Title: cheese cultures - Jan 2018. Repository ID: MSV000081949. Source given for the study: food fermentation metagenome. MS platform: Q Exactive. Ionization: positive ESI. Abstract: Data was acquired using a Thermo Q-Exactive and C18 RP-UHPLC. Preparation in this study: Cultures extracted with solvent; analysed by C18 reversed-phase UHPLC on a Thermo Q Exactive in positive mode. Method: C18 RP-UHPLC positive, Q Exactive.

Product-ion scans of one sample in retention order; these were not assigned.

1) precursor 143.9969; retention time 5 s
84.9598  100, 122.0192  74, 120.0236  39, 102.9702  20, 97.0076  11, 120.9809  7, 121.9662  6, 79.0180  4.

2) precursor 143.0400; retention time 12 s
84.9598  100, 120.0236  90, 79.0181  35, 88.0232  23, 102.9703  19, 97.0076  17, 120.9808  6, 102.0129  6, 70.0129  6.

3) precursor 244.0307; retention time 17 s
153.9791  100, 120.0114  48, 74.0239  46, 122.0073  43, 122.0269  27, 124.0229  23, 154.9827  9, 74.0061  9, 155.9946  9, 197.0209  8.

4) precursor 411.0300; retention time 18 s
296.9881  100, 209.9566  52, 278.9777  38, 183.9917  29, 189.0182  22, 202.0024  21, 411.0309  16, 128.9859  12, 191.9462  12, 207.0293  11.

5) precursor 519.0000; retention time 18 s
296.9880  100, 209.9566  58, 278.9781  40, 183.9920  27, 202.0020  14, 198.0076  7, 128.9859  6, 279.9604  6, 227.9688  6, 195.9946  5.

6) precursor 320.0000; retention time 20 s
296.9879  100, 209.9563  96, 202.0023  53, 183.9914  45, 128.9857  40, 278.9781  37, 146.9964  33, 227.9685  17, 163.9513  17, 110.9755  17.

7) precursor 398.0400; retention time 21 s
296.9881  100, 278.9780  41, 209.9572  27, 183.9909  23, 128.9861  12, 202.0015  12, 320.8437  6, 183.8103  6.

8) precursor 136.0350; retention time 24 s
122.0192  100, 113.0189  45, 136.0350  29, 99.0033  15, 97.0075  11, 117.9593  7, 91.0540  6, 90.0176  6, 84.9596  5, 76.9331  5.

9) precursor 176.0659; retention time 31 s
176.0658  100, 128.9506  54, 146.9614  45, 125.0026  37, 153.9559  27, 130.0322  26, 55.9348  20, 135.9455  20, 88.9685  18, 159.9987  16.

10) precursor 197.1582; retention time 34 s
174.9851  100, 113.9638  50, 115.9640  46, 114.9661  23, 131.9739  22, 133.9746  16, 132.9765  14, 72.9375  13, 126.9555  12, 155.9745  11.

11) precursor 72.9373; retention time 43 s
72.9374  100, 55.0548  98, 57.0578  24, 55.9349  15, 56.0580  5.

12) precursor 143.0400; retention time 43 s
84.9598  100, 120.0236  100, 79.0180  34, 88.0232  22, 97.0076  20, 102.9702  20, 102.0129  7, 120.9808  7, 78.9972  5, 70.0128  5.

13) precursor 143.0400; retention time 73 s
84.9598  100, 120.0236  92, 79.0181  32, 88.0232  21, 102.9702  20, 97.0076  17, 102.0130  8, 70.0129  7, 120.9809  5, 72.9374  5.

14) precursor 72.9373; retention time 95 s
72.9373  100, 55.0547  91, 57.0577  22, 55.9348  15, 56.0580  7.

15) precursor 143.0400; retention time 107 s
84.9597  100, 120.0235  89, 79.0180  39, 88.0231  20, 102.9702  18, 97.0075  17, 102.0129  8, 120.9806  7, 70.0127  6, 72.9373  5.

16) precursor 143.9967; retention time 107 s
84.9597  100, 122.0191  85, 120.0235  42, 102.9701  20, 97.0075  12, 120.9806  8, 121.9660  7, 79.0179  7.

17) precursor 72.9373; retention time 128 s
72.9374  100, 55.0547  91, 57.0578  20, 55.9349  13, 56.0581  6.

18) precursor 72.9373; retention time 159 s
55.0547  100, 72.9373  100, 57.0578  28, 55.9349  11, 56.0580  7, 61.0107  5.

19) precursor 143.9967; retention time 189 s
84.9597  100, 122.0191  85, 120.0235  40, 102.9702  20, 79.0180  19, 97.0076  13, 88.0231  9, 121.9661  9, 120.9808  7.

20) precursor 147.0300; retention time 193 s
124.0148  100, 123.9643  76, 97.0076  67, 128.9507  62, 122.0191  26, 130.0079  25, 120.0236  22, 88.9526  17, 88.9686  15, 130.0284  14.

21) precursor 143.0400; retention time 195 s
120.0235  100, 84.9597  90, 79.0180  68, 88.0231  35, 97.0075  21, 102.9702  17, 70.0128  11, 102.0129  8, 120.9807  7, 56.9652  6.

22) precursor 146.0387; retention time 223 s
124.0149  100, 123.9644  57, 97.0077  36, 128.9507  30, 122.0189  23, 88.9526  15, 120.0237  12, 123.0228  9, 130.0081  9, 64.9276  7.

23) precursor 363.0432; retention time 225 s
353.0589  100, 363.0439  48, 335.0490  35, 208.0388  23, 226.0505  13, 323.0549  7, 84.9601  6, 232.9283  5, 180.0455  5.

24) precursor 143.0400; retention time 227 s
120.0235  100, 79.0180  92, 84.9598  70, 88.0231  53, 97.0076  19, 70.0128  19, 102.9702  12, 56.9652  9, 102.0129  9, 120.9808  5.

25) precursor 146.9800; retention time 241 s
124.0148  100, 123.9643  72, 122.0192  35, 97.0075  25, 128.9504  19, 123.0228  17, 142.0253  12, 64.9276  11, 146.9808  10, 130.0078  9.

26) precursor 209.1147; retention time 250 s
84.9598  100, 209.1149  51, 143.9968  28, 102.9702  16, 125.9859  13, 85.9631  9, 145.0006  8, 120.9806  6, 86.9557  5, 186.9652  5.

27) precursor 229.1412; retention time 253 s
229.1408  100, 216.2238  5, 213.0757  5.

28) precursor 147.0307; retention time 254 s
124.0149  100, 123.9643  59, 97.0076  23, 122.0191  20, 88.9524  15, 142.0255  12, 123.0225  12, 128.9506  9, 64.9276  9, 130.0079  7.

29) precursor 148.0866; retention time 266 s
148.0867  100, 97.0077  66, 130.9662  39, 125.9609  34, 120.0233  29, 88.9526  27, 89.9399  23, 124.0152  23, 107.9504  21, 130.0079  9.

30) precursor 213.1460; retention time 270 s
149.9402  100, 84.9597  97, 213.1455  76, 141.0001  56, 88.0756  50, 131.9298  43, 88.9525  31, 158.0272  29, 143.9969  27, 125.9862  26.
